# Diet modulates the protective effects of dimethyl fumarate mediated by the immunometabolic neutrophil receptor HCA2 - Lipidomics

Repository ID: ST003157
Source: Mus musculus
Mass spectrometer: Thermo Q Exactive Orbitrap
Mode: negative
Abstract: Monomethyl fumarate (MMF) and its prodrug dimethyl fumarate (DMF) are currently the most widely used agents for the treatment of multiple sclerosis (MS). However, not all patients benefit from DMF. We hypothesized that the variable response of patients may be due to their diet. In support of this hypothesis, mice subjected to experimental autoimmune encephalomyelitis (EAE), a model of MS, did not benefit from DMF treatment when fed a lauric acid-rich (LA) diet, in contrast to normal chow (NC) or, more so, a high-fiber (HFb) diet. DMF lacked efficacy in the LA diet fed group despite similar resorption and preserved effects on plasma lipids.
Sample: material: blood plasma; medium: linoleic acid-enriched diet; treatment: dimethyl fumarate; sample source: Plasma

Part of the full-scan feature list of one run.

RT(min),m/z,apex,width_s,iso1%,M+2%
14.32,1495.912,6.4e4,17,61,-
14.32,1096.612,5.5e4,17,-,-
14.32,922.659,4.8e4,17,-,-
14.32,1042.565,4.7e4,11,-,-
14.32,1046.640,4.3e4,11,-,-
14.36,1008.663,2.4e5,14,-,-
14.36,854.676,1.1e5,20,-,-
14.36,1293.806,8.9e4,11,-,-
14.36,876.630,6.9e4,14,-,-
14.40,940.675,8.0e5,14,55,18
14.40,889.677,3.9e5,14,51,-
14.40,1225.820,3.7e5,14,73,30
14.40,864.659,3.2e5,15,43,-
14.40,1179.815,2.1e5,11,69,-
14.40,916.713,2.0e5,14,55,-
14.40,716.527,1.1e5,17,52,-
14.40,1120.866,9.8e4,11,74,-
14.40,810.649,6.3e4,11,-,-
14.40,934.695,6.1e4,11,-,-
14.40,808.671,3.7e4,15,-,-
14.45,675.396,1.1e6,12,45,-
14.45,665.367,1.1e6,12,43,38
14.45,588.900,4.2e5,21,-,-
14.45,293.176,3.5e5,61,22,-
14.45,520.912,3.4e5,23,-,-
14.45,655.338,2.9e5,12,-,-
14.45,866.631,2.5e5,18,67,-
14.45,656.888,2.5e5,21,-,-
14.45,848.583,2.4e5,15,54,-
14.45,689.412,2.2e5,12,-,-
14.45,724.876,2.0e5,21,-,-
14.45,657.335,1.7e5,12,-,-
14.45,602.915,1.5e5,18,-,-
14.45,325.185,1.4e5,69,19,-
14.45,452.924,1.3e5,23,-,-
14.45,679.382,1.3e5,12,-,-
14.45,534.927,1.1e5,21,-,-
14.45,734.446,1.1e5,12,-,-
14.45,670.904,1.1e5,21,-,-
14.45,916.571,1.1e5,12,-,-
14.45,311.203,1.1e5,18,-,-
14.45,378.154,1.0e5,23,30,-
14.45,792.863,1.0e5,18,-,-
14.45,738.891,9.8e4,21,-,-
14.45,984.559,9.4e4,15,64,-
14.45,339.201,8.9e4,69,-,-
14.45,316.948,8.6e4,23,-,-
14.45,860.600,7.7e4,15,53,-
14.45,578.871,6.3e4,21,-,-
14.45,384.936,6.2e4,21,-,-
14.45,966.572,6.2e4,78,58,-
14.45,928.589,5.6e4,18,-,-
14.45,466.940,5.6e4,21,-,-
14.45,459.328,5.3e4,23,-,-
14.45,802.489,5.2e4,75,-,-
14.45,632.926,5.0e4,15,-,-
14.45,564.939,4.8e4,21,-,-
14.45,1309.533,4.8e4,39,-,-
14.45,746.590,4.7e4,18,-,-
14.45,714.847,4.6e4,27,-,-
14.45,344.999,4.4e4,75,-,-
14.45,510.883,4.3e4,29,-,-
14.45,646.859,4.2e4,33,-,-
14.50,792.616,8.9e5,21,50,12
14.50,680.622,2.5e5,18,49,-
14.50,828.580,1.6e5,29,53,-
14.50,726.629,1.3e5,13,54,-
14.50,732.595,1.3e5,21,45,-
14.50,873.645,1.2e5,21,-,-
14.50,958.543,1.2e5,15,57,-
14.50,702.547,1.0e5,18,51,-
14.50,311.169,9.7e4,23,-,-
14.50,1387.561,8.3e4,12,50,-
14.50,315.042,7.8e4,26,-,-
14.50,1094.520,6.9e4,15,-,-
14.50,527.449,4.3e4,30,-,-
14.50,922.581,4.3e4,42,-,-
14.50,473.284,3.8e4,18,-,-
14.56,814.645,1.1e6,18,52,-
14.56,911.652,9.4e5,18,47,15
14.56,766.542,7.1e5,15,50,13
14.56,984.710,6.6e5,15,61,-
14.56,768.639,6.2e5,18,52,15
14.56,783.640,5.7e5,21,54,13
14.56,914.658,5.4e5,15,-,-
14.56,979.639,4.8e5,18,59,19
14.56,836.642,4.6e5,15,47,41
14.56,1047.627,3.6e5,18,48,19
14.56,822.566,2.7e5,12,44,-
14.56,1115.614,2.6e5,18,54,19
14.56,784.446,2.5e5,15,39,-
14.56,1183.600,2.2e5,15,56,-
14.56,882.630,1.8e5,18,48,-
14.56,796.590,1.7e5,15,-,-
14.56,982.647,1.5e5,13,-,-
14.56,885.379,1.4e5,13,-,-
14.56,890.553,1.3e5,12,51,-
14.56,734.500,1.2e5,81,-,-
14.56,1319.575,1.1e5,18,55,-
14.56,1026.531,8.6e4,15,-,-
14.56,899.587,5.7e4,23,-,-
14.56,630.498,4.6e4,12,-,-
14.56,996.576,4.3e4,12,-,-
14.56,1230.496,3.6e4,18,-,-
14.61,796.551,6.7e5,15,48,-
14.61,1470.908,4.1e5,15,71,33
14.61,864.538,3.2e5,13,45,-
14.61,814.600,2.7e5,15,52,-
14.61,932.526,2.6e5,13,53,-
14.61,1000.514,1.9e5,13,-,-
14.61,758.609,1.7e5,21,-,-
14.61,1508.923,1.6e5,13,76,-
14.61,862.600,1.3e5,13,63,-
14.61,656.513,1.3e5,13,-,-
14.61,1251.587,1.2e5,18,80,-
14.61,1068.500,1.1e5,13,-,-
14.61,898.656,5.9e4,18,-,-
14.61,598.856,3.9e4,23,-,-
14.66,894.662,1.0e6,22,58,-
14.66,872.581,6.6e5,15,-,-
14.66,1016.729,4.5e5,12,65,-
14.66,940.569,3.4e5,9,-,-
14.66,886.616,2.0e5,13,61,20
14.66,1144.532,1.6e5,18,-,-
14.66,1030.638,1.0e5,13,-,-
14.66,1212.518,1.0e5,18,-,-
14.66,1090.581,8.7e4,15,51,-
14.66,1158.570,7.8e4,13,-,-
14.66,824.474,6.8e4,18,-,-
14.71,1197.613,6.5e5,32,59,-
14.71,1265.599,4.8e5,19,-,-
14.75,1129.626,1.0e6,12,64,-
14.75,1942.298,6.6e5,20,109,-
14.75,666.512,6.2e5,166,-,-
14.75,915.635,5.0e5,20,-,-
14.75,846.565,4.6e5,16,-,-
14.75,2010.283,2.8e5,20,123,-
14.75,983.619,2.6e5,23,-,-
14.75,942.651,2.5e5,26,-,-
14.75,1075.654,2.0e5,23,-,-
14.75,1010.637,1.9e5,23,-,-
14.75,826.564,1.4e5,138,-,-
14.81,874.665,1.1e6,17,44,-
14.81,939.677,1.1e6,20,63,29
14.81,2618.988,1.0e6,14,215,-
14.81,824.663,8.8e5,16,50,-
14.81,870.665,8.4e5,20,-,-
14.81,798.598,6.2e5,13,-,-
14.81,2689.974,5.3e5,21,-,-
14.81,1817.285,4.7e5,17,-,-
14.81,957.602,4.6e5,30,49,-
14.81,1017.620,4.5e5,20,34,-
14.81,2755.953,4.3e5,17,-,-
14.81,987.633,4.0e5,17,62,-
14.81,1071.591,3.9e5,23,52,-
14.81,1684.361,3.9e5,14,-,-
14.81,1660.327,3.8e5,14,-,-
14.81,1007.663,3.8e5,23,65,-
14.81,1682.323,3.1e5,13,-,-
14.81,1687.348,3.0e5,14,89,-
14.81,1752.352,2.5e5,14,-,-
14.81,917.635,2.5e5,20,-,-
14.81,1156.670,2.4e5,14,-,-
14.81,1820.334,2.3e5,14,-,-
14.81,1025.589,2.3e5,36,-,-
14.81,969.687,2.3e5,17,-,-
14.81,921.680,2.3e5,16,-,-
14.81,1663.324,2.3e5,14,-,-
14.81,1755.327,2.2e5,14,-,-
14.81,1657.336,1.9e5,20,-,-
14.81,2542.966,1.8e5,24,-,-
14.81,941.639,1.4e5,14,-,-
14.81,803.565,1.2e5,105,-,-
14.87,1578.632,1.2e6,11,-,-
14.87,2295.567,1.0e6,14,182,-
14.87,857.787,6.7e5,17,58,-
14.87,696.615,5.0e5,14,-,-
14.87,742.540,4.8e5,20,-,-
14.87,650.610,4.5e5,14,-,-
14.87,1002.603,2.6e5,30,-,-
14.87,704.561,2.6e5,17,-,-
14.87,920.675,2.2e5,20,-,-
14.87,1797.297,1.7e5,20,-,-
14.93,794.650,9.4e5,14,-,-
14.93,1645.119,8.0e5,14,-,-
14.93,2364.555,5.5e5,14,-,-
14.93,1204.787,4.3e5,14,-,-
14.93,1543.250,4.1e5,18,-,-
14.93,1944.308,3.4e5,20,-,-
14.93,996.662,2.1e5,23,-,-
14.99,806.609,7.1e5,17,-,-
14.99,1466.910,6.3e5,14,-,-
14.99,798.564,3.6e5,26,-,-
14.99,1139.580,2.4e5,26,-,-
14.99,1618.876,1.8e5,23,-,-
14.99,808.619,1.7e5,23,-,-
15.05,592.568,1.2e6,14,32,-
15.05,800.618,9.6e5,31,47,-
15.05,886.654,7.3e5,45,48,-
15.05,1279.825,5.1e5,14,-,-
15.05,774.602,4.9e5,17,48,-
15.05,996.614,4.7e5,33,-,-
15.05,902.611,4.5e5,14,52,-
15.05,804.577,3.7e5,27,-,-
15.05,670.599,3.4e5,13,-,-
15.05,1716.288,3.3e5,14,54,-
15.05,916.637,2.9e5,34,-,-
15.05,655.564,1.7e5,20,-,-
15.05,438.098,1.6e5,26,-,-
15.05,2635.958,1.3e5,24,-,-
15.10,1618.323,1.1e6,13,100,50
15.10,1712.325,8.5e5,14,108,63
15.10,1686.309,7.4e5,13,102,50
15.10,769.624,6.7e5,10,48,-
15.10,1780.312,5.1e5,17,123,67
15.10,1647.295,4.7e5,17,102,64
15.10,977.589,4.6e5,16,55,29
15.10,863.687,4.4e5,14,45,-
15.10,875.689,2.5e5,13,-,-
15.10,1784.276,2.3e5,17,61,-
15.10,802.563,2.3e5,152,-,-
15.10,1045.577,2.1e5,20,-,-
15.10,1049.639,1.7e5,25,-,-
15.10,991.605,1.7e5,13,-,-
15.10,823.568,1.6e5,13,-,-
15.10,1984.268,1.5e5,20,91,-
15.10,1093.579,1.3e5,22,-,-
15.15,1103.611,9.7e5,20,50,19
15.15,848.580,7.0e5,13,52,-
15.15,1754.295,5.0e5,13,113,-
15.15,1171.598,4.9e5,20,55,-
15.15,680.620,4.5e5,16,51,-
15.15,1822.285,3.4e5,13,104,69
15.15,913.667,3.4e5,13,57,-
15.15,1239.584,3.2e5,22,56,-
15.15,944.667,2.6e5,13,-,-
15.15,916.568,2.6e5,10,-,-
15.15,1891.274,2.4e5,23,61,-
15.15,726.626,2.3e5,13,-,-
15.15,822.636,2.3e5,13,71,-
15.15,1959.259,2.2e5,14,-,-
15.15,889.621,2.2e5,16,-,-
15.15,1113.563,2.0e5,22,40,-
15.15,984.626,1.8e5,23,57,-
15.15,984.555,1.7e5,19,-,-
15.15,2027.252,1.7e5,13,-,-
15.15,1052.611,1.6e5,20,53,-
15.15,999.571,1.6e5,13,-,-
15.15,981.652,1.5e5,16,-,-
15.15,1117.626,1.4e5,20,65,-
15.15,1918.285,1.4e5,20,-,-
15.15,1038.584,8.8e4,22,-,-
15.15,1253.599,6.5e4,20,-,-
15.21,1641.336,9.6e5,10,102,61
15.21,997.618,2.6e5,29,45,-
15.21,1847.300,2.5e5,16,151,-
15.21,838.597,1.9e5,14,-,-
15.27,868.688,1.1e6,14,-,-
15.27,936.674,6.9e5,14,63,-
15.27,883.693,6.7e5,19,67,26
15.27,1709.323,5.2e5,14,122,-
15.27,976.582,4.6e5,14,-,-
15.27,908.594,4.5e5,10,54,-
15.27,1058.637,4.5e5,10,-,-
15.27,896.682,4.2e5,17,-,-
15.27,1777.307,3.9e5,14,105,-
15.27,654.606,3.6e5,12,45,-
15.27,1668.356,3.5e5,14,-,-
15.27,912.633,2.7e5,17,-,-
15.27,1671.317,2.6e5,10,-,-
15.27,890.641,2.2e5,10,-,-
15.27,707.596,2.1e5,14,-,-
15.27,680.577,1.9e5,14,-,-
15.27,1982.269,1.6e5,10,-,-
15.27,1307.573,1.5e5,19,82,-
15.27,1044.573,1.5e5,17,-,-
15.27,1200.577,1.4e5,22,-,-
15.27,1005.667,1.3e5,10,-,-
15.27,980.619,1.1e5,12,-,-
15.27,1022.585,1.0e5,12,-,-
15.27,1443.548,8.9e4,15,-,-
15.32,772.588,5.5e5,16,44,-
15.32,1239.831,5.2e5,12,-,-
15.32,1064.602,2.9e5,29,62,-
15.32,1132.589,1.7e5,25,64,-
15.32,1241.837,1.6e5,9,-,-
15.32,700.611,1.5e5,12,-,-
15.32,951.681,1.1e5,19,-,-
15.32,1375.559,9.0e4,19,83,-
15.32,1268.563,8.4e4,19,-,-
15.32,921.680,7.5e4,12,-,-
15.38,824.665,1.0e5,12,-,-
15.38,900.599,7.4e4,59,-,-
15.42,1484.921,5.0e5,15,79,35
15.42,824.581,3.3e5,11,49,-
15.42,1497.924,2.8e5,12,64,-
15.42,950.566,2.3e5,13,-,-
15.42,892.567,1.6e5,11,-,-
15.42,960.557,1.4e5,11,-,-
15.42,928.580,1.0e5,11,-,-
15.42,927.578,8.6e4,13,-,-
15.42,858.629,6.7e4,67,-,-
15.47,1076.836,1.0e6,11,67,26
15.47,964.633,8.5e5,11,58,17
15.47,910.658,5.8e5,16,57,-
15.47,832.610,5.3e5,64,-,-
15.47,842.674,5.0e5,11,-,-
15.47,664.590,3.9e5,11,44,-
15.47,910.598,3.3e5,15,54,69
15.47,1032.621,2.8e5,11,64,-
15.47,882.580,2.7e5,16,49,-
15.47,944.559,2.3e5,17,-,-
15.47,946.555,2.3e5,11,-,-
15.47,618.584,2.2e5,11,-,-
15.47,765.605,2.1e5,11,-,-
15.47,905.682,1.7e5,11,-,-
15.47,978.647,1.5e5,11,-,-
15.47,877.676,1.3e5,13,-,-
15.47,943.646,1.3e5,21,-,-
15.47,1100.608,1.2e5,11,64,-
15.47,750.547,1.2e5,11,-,-
15.47,886.617,9.4e4,9,-,-
15.47,1168.596,7.9e4,11,-,-
15.47,1214.597,5.5e4,17,105,-
15.47,1046.633,5.3e4,11,79,-
15.47,384.936,3.9e4,33,-,-
15.52,894.662,3.0e5,22,56,-
15.52,850.654,2.2e5,19,-,-
15.52,1333.589,2.2e5,22,58,82
15.52,1401.578,1.6e5,25,74,82
15.52,662.611,1.3e5,8,-,-
15.52,857.611,1.1e5,28,-,-
15.52,904.712,1.1e5,8,-,-
15.52,880.692,1.1e5,16,46,-
15.52,852.653,1.0e5,13,-,-
15.52,734.499,9.7e4,62,-,-
15.52,1670.356,9.5e4,10,80,-
15.52,1944.311,9.0e4,14,-,-
15.52,1738.345,7.8e4,13,86,-
15.52,1010.639,6.4e4,19,-,-
15.52,857.591,6.0e4,14,-,-
15.52,968.585,5.8e4,66,-,-
15.52,742.578,5.6e4,14,-,-
15.52,1188.588,5.6e4,12,118,-
15.52,1257.584,5.1e4,16,-,-
15.52,962.650,4.8e4,14,-,-
15.52,867.633,4.6e4,11,-,-
15.52,311.202,3.8e4,35,-,-
15.56,799.670,9.9e5,14,52,14
15.56,814.600,4.3e5,14,51,-
15.56,1265.602,2.8e5,22,67,92
15.56,840.615,2.6e5,17,65,-
15.56,620.600,2.4e5,18,46,-
15.56,1672.368,1.2e5,14,96,-
15.56,849.662,1.1e5,9,-,-
15.56,2012.298,8.8e4,14,-,-
15.56,917.645,8.7e4,19,46,-
15.56,1051.610,8.6e4,22,-,-
15.56,1073.608,7.5e4,11,-,-
15.56,1807.331,7.4e4,13,135,-
15.56,1161.737,6.5e4,26,-,-
15.56,1942.300,6.4e4,12,-,-
15.56,898.583,6.1e4,33,-,-
15.56,1146.611,6.0e4,26,-,-
15.56,1141.595,5.9e4,13,-,-
15.56,1875.317,5.9e4,10,146,-
15.56,852.578,5.8e4,28,-,-
15.56,878.594,5.2e4,22,-,-
15.56,1349.619,5.2e4,16,-,-
15.56,1207.573,5.2e4,12,-,-
15.56,1213.645,5.2e4,22,-,-
15.56,2014.319,5.0e4,11,-,-
15.56,1275.554,4.9e4,14,-,-
15.56,1605.541,4.5e4,28,-,-
15.56,942.697,4.4e4,19,-,-
15.60,995.667,8.4e5,16,57,20
15.60,1063.654,6.3e5,16,49,15
15.60,1131.641,4.6e5,16,46,14
15.60,666.606,3.1e5,12,44,-
15.60,1199.628,3.0e5,16,57,19
15.60,1198.619,2.4e5,25,-,-
15.60,1469.565,9.8e4,25,66,-
15.60,1005.623,9.4e4,11,-,-
15.60,1119.596,7.3e4,22,-,-
15.60,1071.595,7.1e4,16,-,-
15.60,1281.630,6.9e4,16,-,-
15.60,1121.608,6.0e4,16,-,-
15.60,987.637,5.5e4,13,-,-
15.60,1323.561,5.5e4,11,-,-
15.60,1080.642,5.2e4,13,-,-
15.60,669.625,5.1e4,19,-,-
15.60,1393.560,5.0e4,8,-,-
15.60,1012.657,4.4e4,16,-,-
15.60,1277.570,4.2e4,11,-,-
15.60,903.718,4.1e4,16,-,-
15.64,912.672,4.2e5,28,-,-
15.64,527.481,1.4e5,9,-,-
15.64,1537.553,7.7e4,25,51,-
15.64,985.637,6.6e4,11,-,-
15.64,1209.586,5.2e4,11,-,-
